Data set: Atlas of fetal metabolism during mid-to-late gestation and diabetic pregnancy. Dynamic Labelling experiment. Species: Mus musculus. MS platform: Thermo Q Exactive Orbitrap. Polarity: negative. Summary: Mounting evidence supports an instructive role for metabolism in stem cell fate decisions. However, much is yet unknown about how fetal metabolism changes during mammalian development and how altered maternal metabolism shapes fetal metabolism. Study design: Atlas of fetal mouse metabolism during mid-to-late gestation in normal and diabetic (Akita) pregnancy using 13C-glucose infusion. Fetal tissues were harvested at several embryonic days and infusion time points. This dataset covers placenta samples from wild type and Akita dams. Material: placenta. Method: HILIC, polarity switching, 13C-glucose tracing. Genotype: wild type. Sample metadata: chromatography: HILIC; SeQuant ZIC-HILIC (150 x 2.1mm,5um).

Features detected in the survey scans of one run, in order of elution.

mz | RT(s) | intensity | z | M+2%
509.2866 | 101 | 2.3e5 | - | -
772.5251 | 101 | 2.0e5 | 1 | -
750.5429 | 101 | 2.0e5 | 1 | -
774.5395 | 101 | 1.3e5 | - | -
136.9899 | 101 | 1.2e5 | - | -
890.5528 | 104 | 2.1e5 | - | -
892.5681 | 104 | 2.1e5 | - | -
233.1536 | 104 | 2.0e5 | - | -
213.1848 | 104 | 1.8e5 | - | -
698.5556 | 104 | 1.8e5 | - | -
239.0591 | 104 | 1.8e5 | - | -
914.5525 | 104 | 1.6e5 | - | -
136.8903 | 104 | 1.4e5 | - | -
854.5886 | 104 | 1.2e5 | - | -
852.5742 | 104 | 1.1e5 | - | -
828.5729 | 104 | 1.0e5 | - | -
827.5616 | 104 | 9.8e4 | - | -
241.1799 | 104 | 9.4e4 | - | -
742.5373 | 104 | 8.0e4 | - | -
850.5593 | 104 | 7.2e4 | - | -
185.1535 | 107 | 2.4e5 | - | -
223.0274 | 107 | 2.3e5 | - | -
210.1490 | 107 | 2.1e5 | - | -
355.1666 | 107 | 2.0e5 | - | -
337.2130 | 107 | 1.7e5 | - | -
70.3168 | 107 | 1.7e5 | - | -
93.6187 | 107 | 1.3e5 | - | -
386.1812 | 107 | 1.2e5 | - | -
298.2741 | 107 | 1.2e5 | - | -
351.2168 | 107 | 1.1e5 | - | -
184.1330 | 107 | 9.5e4 | - | -
221.1537 | 107 | 8.6e4 | - | -
697.4785 | 107 | 6.3e4 | - | -
391.1993 | 110 | 2.2e5 | - | -
211.1330 | 110 | 2.0e5 | - | -
208.1332 | 110 | 1.9e5 | - | -
253.1438 | 110 | 1.7e5 | - | -
326.2324 | 110 | 1.1e5 | - | -
182.1175 | 110 | 1.0e5 | - | -
145.0492 | 110 | 9.9e4 | - | -
169.1222 | 110 | 8.9e4 | - | -
90.9517 | 110 | 6.2e4 | - | -
91.1759 | 110 | 4.5e4 | - | -
155.1065 | 113 | 1.8e5 | - | -
826.5586 | 113 | 1.4e5 | - | -
614.4530 | 113 | 8.0e4 | - | -
96.7333 | 113 | 6.7e4 | - | -
200.1280 | 116 | 1.7e5 | - | -
163.0752 | 116 | 1.5e5 | - | -
99.0438 | 116 | 1.3e5 | - | -
151.0387 | 116 | 1.0e5 | - | -
196.1331 | 116 | 9.6e4 | - | -
419.2555 | 116 | 9.2e4 | - | -
185.1170 | 116 | 8.8e4 | - | -
141.0909 | 116 | 7.2e4 | - | -
113.0594 | 116 | 6.1e4 | - | -
155.0700 | 116 | 5.8e4 | - | -
185.0807 | 116 | 4.9e4 | - | -
142.1224 | 116 | 4.3e4 | - | -
93.0163 | 116 | 4.0e4 | - | -
464.2752 | 119 | 2.4e5 | - | -
225.1850 | 119 | 2.2e5 | - | -
156.1016 | 119 | 1.7e5 | - | -
381.2027 | 119 | 8.7e4 | - | -
107.0488 | 119 | 6.7e4 | - | -
194.1175 | 122 | 2.0e5 | - | -
171.1014 | 122 | 1.7e5 | - | -
136.0390 | 122 | 1.4e5 | - | -
132.9221 | 122 | 4.3e4 | - | -
227.0915 | 122 | 3.9e4 | - | -
483.1148 | 125 | 1.7e5 | - | -
138.0546 | 125 | 1.2e5 | - | -
142.0860 | 125 | 7.3e4 | - | -
215.0914 | 125 | 7.1e4 | - | -
199.0965 | 125 | 4.8e4 | - | -
327.1346 | 125 | 4.8e4 | - | -
365.2321 | 125 | 4.4e4 | - | -
149.0595 | 125 | 4.0e4 | - | -
451.0888 | 125 | 2.8e4 | - | -
260.1285 | 125 | 2.7e4 | - | -
184.0969 | 125 | 2.6e4 | - | -
141.0544 | 125 | 2.0e4 | - | -
216.1231 | 129 | 1.2e5 | - | -
215.1390 | 129 | 1.1e5 | - | -
130.0860 | 129 | 1.0e5 | - | -
206.0812 | 129 | 8.7e4 | - | -
205.1175 | 129 | 8.1e4 | - | -
199.0601 | 129 | 5.8e4 | - | -
170.0809 | 129 | 5.2e4 | - | -
241.1186 | 129 | 4.5e4 | - | -
137.0230 | 129 | 4.1e4 | - | -
482.1186 | 129 | 4.1e4 | - | -
242.1388 | 129 | 3.7e4 | - | -
243.0866 | 129 | 2.8e4 | - | -
120.0441 | 129 | 2.6e4 | - | -
93.0330 | 132 | 2.4e5 | - | -
215.0462 | 132 | 1.1e5 | - | -
355.0968 | 132 | 8.8e4 | - | -
156.0653 | 132 | 6.2e4 | - | -
166.0604 | 132 | 4.7e4 | - | -
290.0285 | 132 | 4.1e4 | - | -
201.1124 | 132 | 3.8e4 | - | -
167.0525 | 132 | 3.2e4 | - | -
166.0452 | 132 | 3.0e4 | - | -
188.9383 | 132 | 2.8e4 | - | -
272.0179 | 132 | 2.1e4 | - | -
141.9224 | 132 | 2.0e4 | - | -
198.9989 | 132 | 1.8e4 | - | -
223.1330 | 132 | 1.5e4 | - | -
206.0457 | 135 | 1.5e5 | - | -
377.1410 | 135 | 1.1e5 | - | -
103.0387 | 135 | 2.2e4 | - | -
74.9894 | 135 | 2.0e4 | - | -
178.9021 | 135 | 1.7e4 | - | -
377.9819 | 135 | 1.7e4 | - | -
210.0798 | 135 | 1.5e4 | - | -
206.9489 | 135 | 1.1e4 | - | -
312.0104 | 138 | 4.6e4 | - | -
179.0101 | 138 | 3.7e4 | - | -
122.9662 | 138 | 3.6e4 | - | -
209.0896 | 138 | 3.2e4 | - | -
117.9273 | 138 | 2.8e4 | - | -
343.0622 | 138 | 2.3e4 | - | -
126.0005 | 138 | 2.2e4 | - | -
380.1850 | 138 | 1.9e4 | - | -
240.8700 | 138 | 1.8e4 | - | -
273.0758 | 138 | 1.5e4 | - | -
187.1157 | 138 | 1.4e4 | - | -
358.1408 | 138 | 1.4e4 | - | -
119.0335 | 138 | 1.1e4 | - | -
234.8714 | 138 | 1.1e4 | - | -
115.0387 | 141 | 2.2e5 | - | -
154.9460 | 141 | 2.0e5 | - | -
178.0497 | 141 | 1.3e5 | - | -
178.0167 | 141 | 3.8e4 | - | -
166.0458 | 141 | 3.7e4 | - | -
148.0424 | 141 | 3.7e4 | - | -
241.0718 | 141 | 2.6e4 | - | -
194.0482 | 141 | 2.5e4 | - | -
387.9968 | 141 | 2.3e4 | - | -
171.0550 | 141 | 1.5e4 | - | -
156.9428 | 141 | 1.3e4 | - | -
142.0496 | 145 | 4.7e4 | - | -
195.9047 | 145 | 4.3e4 | - | -
99.9244 | 145 | 3.2e4 | - | -
118.0496 | 145 | 2.4e4 | - | -
189.0948 | 145 | 2.3e4 | - | -
204.9121 | 145 | 2.2e4 | - | -
155.9456 | 145 | 2.1e4 | - | -
116.0703 | 145 | 1.4e4 | - | -
461.0609 | 145 | 1.0e4 | - | -
144.0441 | 148 | 7.0e4 | - | -
109.0281 | 148 | 6.9e4 | - | -
208.0602 | 148 | 4.0e4 | - | -
149.0264 | 148 | 1.9e4 | - | -
296.0814 | 148 | 1.8e4 | - | -
188.0341 | 151 | 6.6e4 | - | -
491.9893 | 151 | 2.6e4 | - | -
127.0499 | 151 | 2.1e4 | - | -
332.0572 | 151 | 2.1e4 | - | -
120.9951 | 151 | 1.7e4 | - | -
281.1500 | 151 | 1.7e4 | - | -
92.0240 | 151 | 1.5e4 | - | -
141.0015 | 151 | 1.4e4 | - | -
297.1522 | 151 | 1.3e4 | - | -
336.3264 | 151 | 1.2e4 | - | -
217.0166 | 154 | 3.6e4 | - | -
142.9561 | 154 | 2.3e4 | - | -
302.9272 | 154 | 2.1e4 | - | -
275.1031 | 154 | 1.5e4 | - | -
209.9332 | 154 | 1.4e4 | - | -
138.9861 | 154 | 1.0e4 | - | -
197.0809 | 154 | 9.5e3 | - | -
121.0235 | 158 | 2.3e4 | - | -
328.1674 | 158 | 2.2e4 | - | -
121.0392 | 161 | 2.3e5 | - | -
123.9007 | 161 | 1.5e5 | - | -
125.0343 | 161 | 1.2e5 | - | -
114.9349 | 161 | 1.1e5 | - | -
132.8665 | 161 | 6.9e4 | - | -
125.8988 | 161 | 6.4e4 | - | -
277.0589 | 161 | 5.3e4 | - | -
130.9298 | 161 | 4.7e4 | - | -
134.8637 | 161 | 4.2e4 | - | -
116.9330 | 161 | 4.1e4 | - | -
241.0821 | 161 | 4.1e4 | - | -
169.8326 | 161 | 3.5e4 | - | -
167.8355 | 161 | 2.6e4 | - | -
279.0562 | 161 | 2.2e4 | - | -
127.8959 | 161 | 2.0e4 | - | -
256.9121 | 161 | 9.4e3 | - | -
312.9075 | 164 | 2.4e4 | - | -
219.1129 | 164 | 1.2e4 | - | -
259.0819 | 164 | 1.2e4 | - | -
237.0906 | 168 | 4.8e4 | - | -
380.9044 | 168 | 3.0e4 | - | -
316.8789 | 168 | 2.3e4 | - | -
245.0923 | 168 | 2.2e4 | - | -
188.0704 | 168 | 2.1e4 | - | -
164.9825 | 168 | 2.1e4 | - | -
